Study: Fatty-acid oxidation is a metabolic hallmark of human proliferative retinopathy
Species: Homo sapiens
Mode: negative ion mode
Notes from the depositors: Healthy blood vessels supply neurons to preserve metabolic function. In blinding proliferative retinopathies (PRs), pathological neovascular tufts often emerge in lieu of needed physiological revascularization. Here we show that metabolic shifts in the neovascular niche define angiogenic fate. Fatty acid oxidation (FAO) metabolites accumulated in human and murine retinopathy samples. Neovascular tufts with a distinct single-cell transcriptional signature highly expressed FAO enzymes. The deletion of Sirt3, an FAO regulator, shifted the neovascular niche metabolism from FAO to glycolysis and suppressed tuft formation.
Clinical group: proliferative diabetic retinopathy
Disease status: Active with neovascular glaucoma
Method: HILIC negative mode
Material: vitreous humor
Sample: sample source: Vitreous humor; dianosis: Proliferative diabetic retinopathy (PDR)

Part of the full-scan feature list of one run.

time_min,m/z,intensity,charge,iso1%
0.34,101.036,1.4e5,-,-
0.34,84.020,1.3e5,-,-
0.35,110.993,2.5e5,-,-
0.35,274.060,3.5e5,-,-
0.35,134.973,1.7e5,-,-
0.35,156.955,1.3e5,-,-
0.36,96.009,1.8e5,-,-
0.36,288.076,1.4e5,-,-
0.36,130.944,2.9e5,-,-
0.36,77.970,1.8e5,-,-
0.36,119.017,1.0e6,1,3
0.36,89.024,9.6e5,-,-
0.36,176.984,6.7e5,-,-
0.36,175.051,2.3e5,-,-
0.36,78.967,1.4e5,-,-
0.37,148.989,2.3e5,-,-
0.37,157.016,1.5e5,-,-
0.37,155.002,3.4e5,-,-
0.37,170.971,1.5e5,-,-
0.38,116.929,1.6e5,-,-
0.38,110.993,3.5e5,-,-
0.39,119.017,9.7e5,-,-
0.39,215.074,6.2e5,-,-
0.39,175.035,2.3e5,-,-
0.39,194.940,1.8e5,-,-
0.39,114.936,1.5e5,-,-
0.39,89.024,1.1e6,-,-
0.39,130.944,4.1e5,-,-
0.40,100.934,8.9e5,-,-
0.40,212.055,1.3e5,-,-
0.40,214.082,5.3e5,1,12
0.40,141.001,2.1e5,-,-
0.40,212.095,1.6e5,-,-
0.41,89.024,1.1e6,-,-
0.41,175.036,2.2e5,-,-
0.41,212.058,2.0e5,-,-
0.42,89.024,1.2e6,-,-
0.42,212.086,9.6e5,-,-
0.42,199.171,1.5e5,-,-
0.43,214.079,4.0e5,-,-
0.44,212.067,9.4e5,-,-
0.44,96.977,1.4e5,-,-
0.44,175.051,2.6e5,-,-
0.45,141.001,1.8e5,-,-
0.45,89.024,1.4e6,-,-
0.46,155.947,3.7e5,-,-
0.47,256.236,1.4e5,-,-
0.48,100.934,9.6e5,-,-
0.48,89.024,1.3e6,-,-
0.48,201.989,4.1e5,-,-
0.49,188.977,2.2e5,-,-
0.49,110.993,2.8e5,-,-
0.49,73.029,1.4e5,-,-
0.51,89.024,1.4e6,-,-
0.52,175.035,2.2e5,-,-
0.52,254.020,1.3e5,-,-
0.52,234.921,1.2e5,-,-
0.53,175.051,2.4e5,-,-
0.54,260.956,2.6e5,-,-
0.55,100.934,1.0e6,-,-
0.55,89.024,1.4e6,1,5
0.55,146.966,7.5e5,-,-
0.56,89.025,1.1e6,-,-
0.58,130.944,4.7e5,-,-
0.58,134.973,1.5e5,-,-
0.59,286.105,1.3e5,-,-
0.59,110.993,3.6e5,-,-
0.59,196.994,2.4e5,-,-
0.59,257.070,1.8e5,-,-
0.59,117.001,1.6e5,-,-
0.60,130.944,4.0e5,-,-
0.60,175.051,2.5e5,-,-
0.60,142.020,5.9e5,-,-
0.61,175.036,2.3e5,-,-
0.62,89.025,1.4e6,-,-
0.63,125.009,1.2e5,-,-
0.64,100.934,8.5e5,-,-
0.64,511.328,1.2e5,-,-
0.65,345.014,2.7e5,-,-
0.65,89.024,1.5e6,-,-
0.65,175.036,2.9e5,-,-
0.66,254.961,2.8e5,-,-
0.66,397.136,1.3e5,-,-
0.66,233.924,1.6e5,-,-
0.66,292.891,1.6e5,-,-
0.67,175.050,2.6e5,-,-
0.67,163.113,2.3e5,-,-
0.67,212.058,1.7e5,-,-
0.67,169.963,2.6e5,1,20
0.67,115.921,1.6e5,-,-
0.68,187.973,1.3e6,-,-
0.68,100.934,1.0e6,-,-
0.68,175.035,2.4e5,-,-
0.69,212.054,1.4e5,-,-
0.70,89.024,1.4e6,-,-
0.70,85.027,1.4e5,-,-
0.70,233.047,2.4e5,-,-
0.71,202.986,2.6e5,-,-
0.71,171.139,1.5e5,-,-
0.71,121.030,1.3e5,-,-
0.71,89.024,1.4e6,-,-
0.71,215.005,2.7e5,-,-
0.71,286.050,1.3e5,-,-
0.71,96.977,1.2e5,-,-
0.72,212.092,2.3e5,-,-
0.73,212.059,1.8e5,-,-
0.73,141.001,1.7e5,-,-
0.73,233.155,1.3e5,-,-
0.74,127.001,5.0e5,-,-
0.74,110.993,3.6e5,-,-
0.74,208.935,2.3e5,-,-
0.74,190.992,1.6e5,-,-
0.76,100.934,9.1e5,-,-
0.76,212.061,3.6e5,-,-
0.76,198.966,2.5e5,-,-
0.77,232.925,8.8e5,-,-
0.77,188.971,8.0e5,-,-
0.77,156.944,2.7e5,-,-
0.77,187.977,1.9e5,-,-
0.78,89.024,1.6e6,-,-
0.79,89.024,1.3e6,-,-
0.79,100.934,1.0e6,-,-
0.80,141.001,1.8e5,-,-
0.81,176.976,1.9e5,-,-
0.81,96.977,1.5e5,-,-
0.82,130.944,4.7e5,-,-
0.83,212.061,3.5e5,-,-
0.83,175.053,1.9e5,-,-
0.84,286.105,1.4e5,-,-
0.84,89.024,1.4e6,-,-
0.84,246.940,7.0e5,-,-
0.85,100.934,1.0e6,-,-
0.85,119.017,9.4e5,-,-
0.85,247.062,2.0e5,-,-
0.85,175.037,2.5e5,-,-
0.86,287.044,1.6e5,-,-
0.87,217.030,1.3e5,-,-
0.88,330.998,2.0e5,-,-
0.88,141.001,2.0e5,-,-
0.90,141.001,1.5e5,-,-
0.91,100.934,9.9e5,-,-
0.91,289.073,1.4e5,-,-
0.91,286.105,1.4e5,-,-
0.92,299.063,7.1e5,-,-
0.92,89.024,1.5e6,-,-
0.92,100.934,1.0e6,-,-
0.93,175.035,2.8e5,-,-
0.93,312.987,1.8e5,-,-
0.93,210.932,1.3e5,-,-
0.93,182.979,2.8e5,-,-
0.93,212.059,1.9e5,-,-
0.94,695.316,7.0e5,1,36
0.94,110.993,3.3e5,-,-
0.94,447.135,1.4e5,-,-
0.95,175.035,2.5e5,-,-
0.95,190.999,1.7e5,-,-
0.96,170.960,1.9e5,-,-
0.97,165.041,3.4e5,-,-
0.98,313.079,2.4e5,-,-
0.98,157.123,9.9e5,1,9
0.98,242.176,7.8e5,1,19
0.98,141.001,1.5e5,-,-
0.99,367.213,2.6e5,1,22
1.00,239.060,6.2e5,-,-
1.00,186.114,1.2e5,-,-
1.00,223.028,3.2e5,-,-
1.00,91.985,1.4e5,-,-
1.01,205.160,2.8e5,-,-
1.01,299.150,2.1e5,-,-
1.01,297.047,1.6e5,-,-
1.01,299.117,4.8e5,-,-
1.01,357.192,1.6e5,-,-
1.01,415.234,1.4e5,-,-
1.01,253.108,1.8e5,-,-
1.02,119.017,1.0e6,-,-
1.02,157.033,2.5e5,-,-
1.02,221.085,1.7e5,-,-
1.02,110.000,1.4e5,-,-
1.03,351.094,3.6e5,-,-
1.03,192.070,2.4e5,-,-
1.03,267.124,1.3e5,-,-
1.04,511.313,3.4e5,-,-
1.04,211.010,1.9e5,-,-
1.04,167.071,1.4e5,-,-
1.04,414.255,1.3e5,-,-
1.04,267.036,7.6e5,-,-
1.04,208.069,6.8e5,-,-
1.04,365.110,2.6e5,-,-
1.04,220.065,1.9e5,-,-
1.04,285.134,1.9e5,-,-
1.04,293.176,1.5e5,-,-
1.04,212.058,1.4e5,-,-
1.05,241.108,2.5e5,-,-
1.05,174.059,2.0e5,-,-
1.05,383.120,2.0e5,-,-
1.05,202.054,1.5e5,-,-
1.05,225.113,1.4e5,-,-
1.05,459.312,1.3e5,-,-
1.05,169.018,2.4e5,-,-
1.05,221.155,1.6e5,-,-
